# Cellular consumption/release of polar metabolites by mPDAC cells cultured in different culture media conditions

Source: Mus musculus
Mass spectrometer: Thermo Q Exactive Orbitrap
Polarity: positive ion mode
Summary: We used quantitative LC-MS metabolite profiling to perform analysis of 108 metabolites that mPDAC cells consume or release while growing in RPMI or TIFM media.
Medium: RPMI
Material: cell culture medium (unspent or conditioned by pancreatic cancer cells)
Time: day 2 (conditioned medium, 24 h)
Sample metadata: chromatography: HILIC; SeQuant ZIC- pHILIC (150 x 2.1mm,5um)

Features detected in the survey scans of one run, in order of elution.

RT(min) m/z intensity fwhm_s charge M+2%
3.52 127.069 3.7e5 6 - -
3.52 204.124 3.7e5 11 - -
3.52 84.059 3.3e5 6 - -
3.52 130.082 3.2e5 6 - -
3.52 79.029 3.0e5 68 - -
3.52 119.090 2.8e5 14 - -
3.52 247.167 2.7e5 7 - -
3.52 79.042 2.6e5 6 - -
3.52 135.549 2.6e5 7 - -
3.52 187.061 2.4e5 5 - -
3.52 173.129 2.3e5 7 - -
3.52 152.071 2.3e5 10 - -
3.52 89.071 2.3e5 6 - -
3.52 156.139 2.1e5 8 - -
3.52 662.504 2.0e5 10 - -
3.52 194.081 1.9e5 7 - -
3.52 276.181 1.9e5 6 - -
3.52 210.088 1.9e5 11 - -
3.52 283.123 1.9e5 7 - -
3.52 159.113 1.9e5 8 - -
3.52 215.139 1.8e5 6 - -
3.52 361.188 1.8e5 7 - -
3.52 212.128 1.8e5 10 - -
3.52 119.061 1.8e5 8 - -
3.52 314.181 1.7e5 8 - -
3.52 298.098 1.7e5 7 - -
3.52 865.311 1.7e5 6 - -
3.52 342.203 1.6e5 8 - -
3.52 193.092 1.6e5 6 - -
3.52 184.109 1.6e5 10 - -
3.52 302.148 1.5e5 29 - -
3.52 256.782 1.5e5 5 - -
3.52 80.050 1.5e5 8 - -
3.52 142.520 1.5e5 6 - -
3.52 246.171 1.4e5 11 - -
3.52 192.273 1.4e5 6 - -
3.52 293.157 1.4e5 7 - -
3.52 250.888 1.4e5 6 - -
3.52 228.124 1.4e5 23 - -
3.52 294.445 1.4e5 7 - -
3.52 206.058 1.4e5 8 - -
3.52 107.608 1.3e5 6 - -
3.52 104.427 1.3e5 5 - -
3.52 232.649 1.3e5 6 - -
3.52 757.669 1.3e5 10 - -
3.52 154.123 1.2e5 12 - -
3.52 217.155 1.2e5 10 - -
3.52 384.586 1.2e5 7 - -
3.52 307.128 1.2e5 8 - -
3.52 149.337 1.2e5 6 - -
3.52 94.785 1.2e5 5 - -
3.52 168.776 1.1e5 8 - -
3.52 648.463 1.1e5 10 - -
3.52 224.126 1.1e5 8 - -
3.52 229.155 1.1e5 11 - -
3.52 638.334 1.1e5 8 - -
3.52 225.124 1.1e5 10 - -
3.52 188.445 1.1e5 6 - -
3.52 183.102 1.1e5 10 - -
3.52 150.046 1.1e5 6 - -
3.52 211.763 1.1e5 6 - -
3.52 92.482 1.0e5 7 - -
3.52 138.095 1.0e5 10 - -
3.52 189.149 9.9e4 28 - -
3.52 184.730 9.9e4 7 - -
3.52 85.261 9.9e4 7 - -
3.52 259.191 9.9e4 27 - -
3.52 180.102 9.8e4 11 - -
3.52 753.774 9.7e4 10 - -
3.52 199.145 9.3e4 11 - -
3.52 189.088 9.1e4 5 - -
3.52 89.079 9.0e4 13 - -
3.52 167.107 8.5e4 7 - -
3.52 162.562 8.4e4 8 - -
3.52 411.561 8.3e4 8 - -
3.52 108.151 7.7e4 7 - -
3.52 156.102 7.3e4 16 - -
3.52 73.007 6.4e4 7 - -
3.54 161.093 6.2e5 19 1 -
3.54 246.134 4.8e5 8 - -
3.54 159.534 3.7e5 7 - -
3.54 246.156 2.9e5 8 - -
3.54 173.102 2.4e5 7 - -
3.54 424.001 1.7e5 7 - -
3.54 350.414 1.7e5 8 - -
3.54 330.203 1.3e5 11 - -
3.54 367.208 1.3e5 6 - -
3.54 168.077 1.3e5 8 - -
3.54 216.328 1.2e5 7 - -
3.54 136.105 1.2e5 6 - -
3.54 126.066 1.2e5 6 - -
3.54 208.097 1.2e5 7 - -
3.54 138.067 1.1e5 8 - -
3.54 165.626 1.1e5 5 - -
3.54 197.129 1.0e5 12 - -
3.54 242.159 1.0e5 16 - -
3.54 301.951 1.0e5 6 - -
3.54 103.087 9.7e4 10 - -
3.54 264.963 9.5e4 6 - -
3.54 287.221 9.0e4 6 - -
